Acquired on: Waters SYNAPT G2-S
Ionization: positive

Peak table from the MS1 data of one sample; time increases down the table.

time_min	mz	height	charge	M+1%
8.01	551.306	7.3e2	-	-
8.01	286.311	6.3e2	-	-
8.01	322.216	5.5e2	-	-
8.01	236.148	3.6e2	-	-
8.07	102.092	1.1e3	-	-
8.07	314.182	7.4e2	-	-
8.07	376.930	7.2e2	-	-
8.07	204.102	6.1e2	-	-
8.07	688.195	5.9e2	-	-
8.07	221.148	3.7e2	-	-
8.15	136.940	7.4e2	-	-
8.15	142.035	5.4e2	-	-
8.15	351.141	5.3e2	-	-
8.15	605.365	5.2e2	-	-
8.15	104.993	4.7e2	-	-
8.15	567.309	4.7e2	-	-
8.15	349.182	4.5e2	-	-
8.15	600.465	4.1e2	-	-
8.15	229.203	3.6e2	-	-
8.15	187.192	3.5e2	-	-
8.15	295.187	3.0e2	-	-
8.15	787.587	2.5e2	-	-
8.21	233.079	1.1e3	-	-
8.21	392.904	5.1e2	-	-
8.21	352.888	4.0e2	-	-
8.21	314.252	3.4e2	-	-
8.21	368.861	3.3e2	-	-
8.27	240.987	9.6e2	-	-
8.27	144.928	8.8e2	-	-
8.27	278.953	8.3e2	-	-
8.27	255.218	7.8e2	-	-
8.27	294.929	6.2e2	-	-
8.27	228.152	5.8e2	-	-
8.27	577.368	5.7e2	-	-
8.27	172.152	5.3e2	-	-
8.27	223.191	5.1e2	-	-
8.27	162.900	5.1e2	-	-
8.27	159.114	5.0e2	-	-
8.35	273.167	1.1e3	-	-
8.35	302.243	9.4e2	-	-
